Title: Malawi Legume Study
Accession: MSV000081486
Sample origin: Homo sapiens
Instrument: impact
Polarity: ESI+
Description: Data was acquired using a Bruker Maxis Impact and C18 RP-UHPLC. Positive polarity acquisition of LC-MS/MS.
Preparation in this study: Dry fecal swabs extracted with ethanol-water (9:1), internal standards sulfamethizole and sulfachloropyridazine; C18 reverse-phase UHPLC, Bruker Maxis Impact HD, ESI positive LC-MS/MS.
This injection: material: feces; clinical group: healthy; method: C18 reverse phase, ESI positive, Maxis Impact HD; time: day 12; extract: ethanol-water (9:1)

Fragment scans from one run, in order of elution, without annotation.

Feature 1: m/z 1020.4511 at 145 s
1020.447:100 213.124:80 273.137:43 671.318:41 371.191:38 874.402:38 270.140:33 301.134:29 126.058:21 672.335:19

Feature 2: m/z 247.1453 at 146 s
247.148:100 155.118:95 229.207:80 129.141:78 146.035:36 147.047:32 210.105:19 239.108:19 206.119:18 237.093:18

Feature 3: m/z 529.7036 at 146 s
529.707:100 456.674:76 457.177:23 527.297:13 337.197:12 355.142:12 397.656:11 225.094:11 198.927:11 179.129:10

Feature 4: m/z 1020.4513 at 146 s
1020.455:100 213.123:53 874.393:31 671.310:25 270.150:24 301.122:22 214.128:21 155.084:19 459.211:18 371.192:16

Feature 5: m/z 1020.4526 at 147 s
1020.448:100 213.124:65 671.312:27 874.392:26 371.191:23 605.259:21 875.387:17 402.180:15 172.083:13 539.241:12

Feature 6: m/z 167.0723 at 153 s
84.961:100 162.009:32 102.972:25 125.987:22 144.000:15 167.073:12 149.115:10 139.091:9 143.978:8 121.074:7

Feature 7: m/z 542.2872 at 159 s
542.286:100 147.047:41 206.120:28 174.115:26 396.249:17 277.193:15 148.049:5 139.038:5 175.119:5 423.236:5

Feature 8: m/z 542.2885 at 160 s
542.286:100 147.046:32 206.120:29 277.195:28 174.113:22 396.253:18 397.252:7 138.092:7 378.236:5 360.233:4

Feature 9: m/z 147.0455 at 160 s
147.047:100 119.051:38 91.056:13 118.070:5 101.000:3 119.024:3 104.047:2 129.032:2 120.055:2 124.015:2

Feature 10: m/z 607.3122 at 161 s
607.315:100 423.225:22 206.118:19 218.120:18 147.047:16 207.123:8 277.191:6 424.242:5 275.174:5 424.216:5

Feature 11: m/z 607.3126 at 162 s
607.319:100 206.121:74 423.229:50 277.191:30 424.238:23 147.046:15 175.150:15 319.959:15 390.958:15 455.901:14

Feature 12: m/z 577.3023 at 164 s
206.118:100 577.301:83 423.230:75 575.315:27 574.304:25 177.051:18 140.070:15 147.046:14 278.190:14 218.123:14

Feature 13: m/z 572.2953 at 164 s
569.314:100 570.315:40 572.302:18 206.121:16 177.055:15 218.126:10 145.030:8 178.059:8 185.136:8 569.253:8

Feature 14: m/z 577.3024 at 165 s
577.303:100 423.231:43 206.120:37 574.303:20 147.046:19 277.191:18 218.119:15 562.968:11 424.237:10 388.069:10

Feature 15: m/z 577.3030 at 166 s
577.302:100 423.236:51 206.119:27 277.195:24 147.049:20 424.234:16 575.322:13 516.284:12 207.120:11 575.275:11

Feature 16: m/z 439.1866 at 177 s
439.189:100 405.130:14 422.163:13 380.121:12 323.086:11 137.060:10 268.078:10 294.089:10 337.089:9 412.958:9

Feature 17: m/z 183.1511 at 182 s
156.140:100 183.152:54 157.144:12 159.967:6 97.971:4 85.065:3 113.963:3 165.102:2 176.981:2 180.010:2

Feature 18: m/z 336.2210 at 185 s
336.219:100 86.095:4 91.056:4 297.098:3 318.208:3 98.061:3 248.135:3 131.065:3 155.071:3 245.798:3

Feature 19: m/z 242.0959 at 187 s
242.098:100 137.060:36 197.013:22 229.088:16 179.004:14 215.029:14 214.062:10 160.995:8 174.044:8 94.043:7

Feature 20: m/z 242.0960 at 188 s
242.096:100 137.063:37 183.165:12 137.039:10 197.017:10 211.078:10 150.063:9 174.051:9 214.069:9 189.098:8

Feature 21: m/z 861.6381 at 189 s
861.644:100 611.858:20 120.086:19 233.165:18 759.846:18 426.429:17 426.915:16 737.511:16 814.007:16 833.840:16

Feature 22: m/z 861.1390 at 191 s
861.137:100 170.061:20 657.948:19 846.006:18 719.230:18 255.132:17 476.020:17 792.080:17 574.602:17 747.801:17

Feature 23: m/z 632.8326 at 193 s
229.157:100 230.155:31 567.290:19 556.618:18 630.351:17 268.003:15 452.515:14 543.119:14 363.008:14 198.129:13

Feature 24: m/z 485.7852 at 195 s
187.111:100 86.098:44 484.206:25 473.904:24 373.203:23 238.134:22 285.042:22 204.079:21 208.960:20 251.057:19

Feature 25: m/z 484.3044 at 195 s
484.305:100 187.113:35 379.163:15 86.100:13 167.118:12 466.288:10 378.146:10 119.050:8 167.087:8 302.143:7

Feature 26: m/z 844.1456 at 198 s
844.137:100 120.081:67 136.075:49 717.744:32 832.817:26 349.174:24 445.937:24 736.529:24 786.451:24 183.156:23

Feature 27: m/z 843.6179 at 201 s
843.627:100 661.312:20 812.423:16 120.082:15 640.465:14 491.681:14 136.076:13 698.062:13 632.538:13 811.433:13

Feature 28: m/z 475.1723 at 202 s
299.140:100 475.175:39 300.146:20 271.147:9 212.136:6 241.136:4 211.128:4 197.111:4 239.115:3 225.105:3

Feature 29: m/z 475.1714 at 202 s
299.140:100 475.171:46 300.142:27 239.119:7 271.143:6 284.122:5 226.113:4 212.135:4 211.126:3 224.096:3

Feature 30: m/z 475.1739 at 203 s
299.141:100 475.170:56 300.148:24 271.146:16 225.104:8 198.098:6 211.121:5 286.115:4 441.478:4 452.020:4

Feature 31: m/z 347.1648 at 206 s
255.116:100 301.120:76 302.137:18 227.121:17 240.095:12 256.119:11 283.110:10 212.102:9 197.068:9 303.116:8

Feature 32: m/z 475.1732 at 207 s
299.141:100 475.173:43 300.144:19 239.120:5 271.145:4 225.107:4 240.125:3 213.129:2 212.132:2 211.128:2

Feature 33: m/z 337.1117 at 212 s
337.107:100 331.210:19 316.114:9 335.216:8 79.062:7 253.973:7 85.103:6 217.019:6 251.145:6 303.112:6

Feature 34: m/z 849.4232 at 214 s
263.140:100 717.850:30 849.434:25 847.420:18 233.128:16 839.904:15 264.146:14 700.462:13 514.337:12 653.112:12

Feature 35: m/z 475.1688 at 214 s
299.142:100 475.176:33 300.144:10 271.141:8 239.120:4 225.110:4 310.126:4 255.116:4 212.134:3 253.149:3

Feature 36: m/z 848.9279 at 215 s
263.139:100 845.506:16 162.057:15 228.136:12 847.406:12 647.233:11 661.812:11 846.373:11 526.994:10 202.096:10

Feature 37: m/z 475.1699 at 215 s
299.142:100 475.170:30 300.144:22 109.845:14 301.155:11 225.112:10 324.178:9 398.681:9 211.126:9 289.164:9

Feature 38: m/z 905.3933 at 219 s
905.390:100 258.142:7 878.459:7 429.187:6 806.926:6 854.840:6 175.107:6 187.109:5 465.501:5 622.029:5

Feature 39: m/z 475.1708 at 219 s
299.142:100 475.174:46 300.143:30 211.123:11 225.105:11 240.132:9 271.146:9 195.101:9 380.023:8 229.138:7

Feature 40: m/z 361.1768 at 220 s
255.115:100 361.180:71 297.121:65 315.132:58 256.111:25 269.131:22 227.122:21 183.103:18 298.133:17 302.135:16

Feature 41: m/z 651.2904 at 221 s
204.090:100 201.056:32 367.123:28 385.131:21 147.046:20 138.058:19 560.256:19 186.076:18 651.293:17 222.102:16

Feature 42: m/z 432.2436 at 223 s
432.241:100 304.119:15 240.101:14 293.215:10 430.221:10 275.207:9 411.237:9 386.235:9 110.071:9 165.097:9

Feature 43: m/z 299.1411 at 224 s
299.142:100 271.146:26 272.164:15 211.125:13 255.165:13 251.126:12 289.161:12 225.108:12 258.714:11 123.074:11

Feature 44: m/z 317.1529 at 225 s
299.139:100 315.134:28 149.062:28 300.145:20 287.145:11 299.097:4 255.118:4 301.155:4 315.172:3 150.064:3

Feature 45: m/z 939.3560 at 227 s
299.141:100 300.142:27 475.171:20 303.130:18 241.135:15 601.262:15 777.278:14 353.268:11 631.287:11 634.148:11

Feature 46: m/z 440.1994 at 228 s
177.057:100 145.031:12 178.059:10 177.032:9 421.162:8 265.156:7 437.362:7 98.068:7 403.972:7 257.122:6

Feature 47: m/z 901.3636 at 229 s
901.360:100 177.056:18 565.808:15 815.928:12 383.185:12 554.886:12 758.184:11 289.110:11 628.100:10 800.501:10

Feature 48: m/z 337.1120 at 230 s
337.108:100 313.216:10 85.034:8 109.071:8 296.173:7 175.066:7 292.997:7 213.972:7 215.186:6 87.033:6

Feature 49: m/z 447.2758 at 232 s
447.271:100 371.196:17 291.189:16 114.028:10 399.049:10 172.125:10 389.290:10 216.221:9 296.152:9 173.122:9

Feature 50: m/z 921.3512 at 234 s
921.341:100 583.260:84 297.127:65 584.264:60 806.320:19 759.293:19 745.301:18 677.973:17 824.822:13 446.047:12

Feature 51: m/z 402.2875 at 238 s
402.284:100 324.110:17 355.019:15 199.170:14 400.290:14 95.086:13 213.166:13 91.047:12 137.139:12 360.123:12

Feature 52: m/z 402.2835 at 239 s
402.286:100 155.144:16 313.189:12 337.742:10 384.663:10 97.099:10 227.195:10 135.121:9 230.124:9 321.216:9

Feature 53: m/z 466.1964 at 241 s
466.202:100 319.128:22 464.289:19 110.077:13 208.069:12 227.182:12 393.680:11 393.157:11 447.158:10 199.097:10

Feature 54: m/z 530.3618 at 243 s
530.365:100 512.345:31 156.080:26 110.071:16 414.303:16 355.092:15 387.169:14 495.342:14 112.054:13 357.081:11

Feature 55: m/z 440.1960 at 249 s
177.057:100 145.031:34 308.070:24 178.064:18 325.109:13 440.197:9 351.084:9 293.081:7 149.059:6 309.076:6

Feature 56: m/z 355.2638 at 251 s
355.266:100 159.121:23 325.173:20 145.100:16 81.069:16 185.135:13 121.102:13 332.010:12 181.125:12 199.144:12

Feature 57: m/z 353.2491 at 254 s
353.251:100 271.171:30 245.155:26 335.238:23 143.086:15 145.102:14 317.227:14 253.164:12 227.144:12 285.190:11

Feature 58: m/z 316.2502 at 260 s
316.251:100 85.030:39 149.060:17 144.097:9 257.183:8 243.097:7 150.040:6 302.007:6 270.067:6 86.031:5

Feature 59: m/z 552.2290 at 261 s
529.216:100 413.237:53 511.203:34 493.194:27 530.216:25 431.250:20 395.224:20 512.206:10 396.231:10 414.240:9

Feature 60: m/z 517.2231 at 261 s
142.941:100 517.220:51 144.939:19 515.280:15 135.119:12 337.183:11 243.217:9 247.219:9 475.973:9 136.937:9

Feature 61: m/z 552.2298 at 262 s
529.212:100 413.238:57 530.218:39 511.205:37 431.251:31 395.229:28 493.194:27 414.244:11 449.254:9 531.211:8

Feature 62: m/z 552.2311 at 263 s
529.215:100 413.237:53 511.206:42 530.216:30 493.191:26 431.253:19 395.227:19 396.228:13 494.199:9 531.219:9

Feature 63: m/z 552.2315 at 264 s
529.215:100 413.238:50 511.204:40 395.228:31 493.194:30 530.215:29 431.247:21 414.241:16 494.200:13 512.209:13

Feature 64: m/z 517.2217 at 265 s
142.941:100 517.222:49 162.116:11 160.949:10 515.301:9 514.707:7 146.083:7 157.103:7 416.309:7 437.259:7

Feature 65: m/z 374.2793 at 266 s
355.265:100 357.281:71 356.269:35 159.120:29 147.119:17 135.119:15 195.137:13 121.099:12 161.134:12 213.164:10

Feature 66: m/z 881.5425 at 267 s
373.276:100 355.263:89 409.292:54 391.289:23 410.298:23 374.279:22 356.269:21 357.276:14 337.253:11 213.164:9

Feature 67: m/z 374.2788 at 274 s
355.265:100 356.269:27 239.182:12 374.278:8 254.206:8 245.155:7 213.166:7 199.149:7 145.103:7 119.087:6

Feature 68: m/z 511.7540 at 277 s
500.249:100 500.749:67 481.089:20 501.251:18 279.038:13 491.745:8 511.755:8 85.030:8 280.065:7 335.034:7

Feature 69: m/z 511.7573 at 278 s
500.247:100 500.750:63 501.253:19 511.755:15 481.090:15 279.042:11 237.031:8 335.030:8 491.751:8 491.239:7

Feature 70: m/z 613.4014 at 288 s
383.335:100 384.336:47 141.020:29 365.323:23 559.361:23 577.380:20 401.352:20 161.136:11 201.166:11 257.229:9

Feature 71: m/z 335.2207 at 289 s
333.201:100 169.098:80 282.808:80 139.153:78 209.037:78 98.981:76 189.102:71 80.950:68 285.916:68 126.972:66

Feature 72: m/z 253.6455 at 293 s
224.129:100 233.131:68 215.121:41 242.143:12 237.154:12 206.110:11 187.111:11 135.018:10 208.834:9 135.124:9

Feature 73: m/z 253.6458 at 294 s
224.126:100 233.131:44 215.123:23 196.113:10 85.028:9 121.104:9 206.116:8 165.077:7 195.106:6 187.108:6

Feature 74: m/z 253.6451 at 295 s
224.125:100 233.133:42 215.121:26 187.114:16 144.093:8 141.002:8 136.071:8 123.121:7 209.116:7 192.118:7

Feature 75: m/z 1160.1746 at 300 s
1160.169:100 202.085:51 183.151:42 360.193:42 1156.417:31 1156.669:29 1156.941:28 612.335:26 243.110:26 228.138:24

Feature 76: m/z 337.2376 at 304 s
337.242:100 334.051:9 188.005:9 224.945:8 303.093:8 319.243:8 146.983:7 199.027:7 334.404:7 305.076:6

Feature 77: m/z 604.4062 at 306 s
604.408:100 506.267:2 341.303:2 293.164:2 555.693:2 601.218:2 264.176:2 342.886:2 336.995:2 409.134:2

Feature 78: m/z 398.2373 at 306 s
398.240:100 189.165:17 264.189:17 352.237:17 231.177:16 382.310:15 132.015:15 119.094:14 187.147:14 133.019:14

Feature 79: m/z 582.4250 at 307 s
564.418:100 565.415:46 582.428:39 197.166:31 423.340:27 338.244:25 580.319:21 225.158:20 227.178:20 356.267:20

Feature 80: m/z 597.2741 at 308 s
597.280:100 311.144:60 208.065:20 297.129:14 341.319:14 206.155:13 299.149:13 479.730:11 225.109:10 284.026:10

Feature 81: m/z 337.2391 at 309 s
337.241:100 335.225:12 85.028:10 277.182:10 227.061:10 309.175:9 335.710:7 329.905:7 331.226:7 159.029:6

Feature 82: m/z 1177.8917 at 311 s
357.282:100 358.285:29 785.595:27 786.600:14 375.293:11 787.605:4 339.272:4 359.288:4 376.296:3 275.203:3

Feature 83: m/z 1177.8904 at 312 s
357.282:100 785.596:30 358.286:25 786.599:18 375.293:11 359.290:4 787.600:4 376.297:3 339.271:2 215.184:2

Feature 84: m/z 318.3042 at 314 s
318.305:100 300.296:17 282.280:12 149.133:9 301.296:9 309.158:6 285.163:6 147.081:5 185.163:5 203.133:5

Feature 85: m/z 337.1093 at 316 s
337.105:100 283.203:14 309.183:11 331.218:11 307.980:11 292.098:9 330.167:9 239.183:8 141.970:8 280.267:8

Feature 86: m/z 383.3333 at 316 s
383.336:100 161.137:15 365.330:15 381.246:13 107.090:11 255.216:11 95.088:10 367.330:10 149.137:9 119.084:9

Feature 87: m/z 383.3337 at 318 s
383.335:100 215.177:28 127.114:27 175.151:20 161.134:19 149.137:19 131.090:17 267.219:17 365.347:16 367.299:16

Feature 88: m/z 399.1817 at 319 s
399.180:100 383.336:29 132.014:21 121.103:15 201.165:10 310.193:9 135.120:8 143.089:8 171.119:8 257.232:8

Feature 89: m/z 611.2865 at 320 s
611.295:100 297.122:37 325.155:22 326.168:11 378.154:10 523.237:9 237.107:8 215.185:8 80.052:8 279.116:8

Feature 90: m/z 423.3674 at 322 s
423.371:100 135.121:14 257.231:13 203.185:12 229.200:11 187.148:11 205.198:10 227.185:10 299.141:10 95.087:10

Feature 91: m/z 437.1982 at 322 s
437.198:100 380.212:7 145.054:7 299.264:6 144.110:6 275.099:6 400.241:6 121.064:5 372.283:5 158.998:5

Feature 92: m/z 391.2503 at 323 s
85.030:100 391.252:80 79.053:24 333.217:23 120.940:21 202.232:18 271.126:17 105.066:15 166.807:15 203.188:15

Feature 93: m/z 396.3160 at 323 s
396.315:100 394.304:91 85.031:38 121.102:10 107.089:7 213.154:6 365.778:6 235.207:6 212.050:5 310.197:5

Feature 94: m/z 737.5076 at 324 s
737.511:100 486.229:11 660.424:10 312.953:9 664.119:9 222.052:8 714.993:8 183.127:8 705.365:8 118.008:7

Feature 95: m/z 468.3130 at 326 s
468.315:100 184.076:47 104.109:31 450.305:7 285.246:5 185.082:3 184.047:3 466.353:3 311.257:3 155.083:3

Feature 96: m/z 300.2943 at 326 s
282.282:100 283.289:20 252.271:11 264.274:5 300.294:5 95.087:4 296.716:4 265.276:4 244.167:3 288.706:3

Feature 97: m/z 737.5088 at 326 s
737.505:100 184.072:6 447.182:3 693.420:3 734.553:3 388.914:3 467.729:3 641.326:3 650.350:3 660.322:3

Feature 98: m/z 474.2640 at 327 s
474.264:100 431.224:75 311.256:21 413.207:19 195.005:16 335.253:12 436.876:11 238.109:10 122.015:9 299.143:9

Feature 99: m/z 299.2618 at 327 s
282.282:100 283.285:13 252.270:12 299.259:10 264.274:8 81.071:6 97.102:6 255.963:5 155.148:5 125.135:4

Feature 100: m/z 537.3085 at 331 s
537.308:100 447.185:16 147.107:9 354.044:8 534.334:8 370.240:8 271.026:7 472.769:7 228.889:7 534.046:7

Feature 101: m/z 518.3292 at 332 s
184.078:100 518.330:96 86.098:18 335.259:14 104.107:11 146.980:9 515.265:9 335.207:9 374.129:9 125.004:9

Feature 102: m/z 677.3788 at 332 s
677.380:100 365.105:13 538.522:11 539.524:9 668.025:8 636.738:7 346.704:7 451.075:7 347.180:6 603.095:6

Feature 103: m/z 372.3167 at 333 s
372.314:100 85.031:39 370.300:24 313.239:8 314.249:7 268.268:6 106.054:4 131.089:4 175.008:4 340.056:4

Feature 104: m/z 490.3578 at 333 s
490.355:100 184.074:24 488.347:13 85.029:13 437.191:10 488.293:10 431.243:7 144.107:7 147.123:7 208.007:6

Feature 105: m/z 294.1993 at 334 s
203.115:100 294.201:95 112.032:27 275.158:24 223.053:22 131.004:20 121.036:14 167.025:12 149.014:6 95.088:6

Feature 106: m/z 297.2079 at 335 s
297.207:100 282.283:18 137.063:5 275.987:5 159.991:5 81.076:5 162.112:5 95.089:4 164.116:4 151.115:4

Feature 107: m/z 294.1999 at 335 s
203.115:100 294.201:95 223.050:46 112.033:45 131.003:24 277.188:20 137.063:18 279.246:13 150.014:11 219.028:11

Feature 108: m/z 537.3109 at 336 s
537.313:100 534.367:17 192.002:10 385.288:10 104.111:10 379.244:10 123.123:9 175.152:9 428.666:9 495.218:9

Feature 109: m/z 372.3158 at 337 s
372.315:100 85.031:46 313.245:13 370.304:11 370.209:10 144.105:8 95.087:4 339.673:4 355.309:4 115.045:3

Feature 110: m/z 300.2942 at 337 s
282.283:100 300.294:69 283.287:23 252.271:13 284.307:12 233.081:8 91.057:7 97.105:6 209.098:5 85.104:5

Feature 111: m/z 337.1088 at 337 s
337.111:100 335.190:37 243.096:10 234.000:7 287.711:6 317.182:6 111.119:5 191.096:5 303.950:5 330.045:5

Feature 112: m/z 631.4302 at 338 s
353.208:100 335.194:76 631.431:45 354.203:22 261.102:19 243.094:14 317.187:10 336.192:9 355.211:6 353.148:6

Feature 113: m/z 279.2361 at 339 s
279.236:100 109.103:46 95.087:37 123.120:26 81.072:22 137.135:14 261.227:7 223.173:6 209.159:5 161.136:5

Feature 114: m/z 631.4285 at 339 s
353.205:100 335.194:67 261.107:35 631.423:32 85.030:14 317.185:14 313.280:13 376.221:13 225.077:12 347.672:12

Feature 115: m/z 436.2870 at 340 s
436.289:100 264.273:60 299.265:31 140.071:20 173.025:20 282.282:18 265.278:16 110.093:14 178.950:12 115.080:11

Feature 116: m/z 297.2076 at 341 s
297.208:100 282.282:46 79.057:27 295.226:25 95.090:20 91.056:15 264.271:14 255.133:13 256.162:12 81.073:11

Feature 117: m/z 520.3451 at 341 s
184.076:100 520.348:44 125.004:9 185.079:6 86.098:4 184.044:4 104.110:3 502.348:3 432.048:3 485.131:2

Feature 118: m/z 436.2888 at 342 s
436.287:100 264.273:36 282.285:26 299.264:23 123.124:16 393.354:10 418.207:10 184.922:9 109.106:9 217.206:9
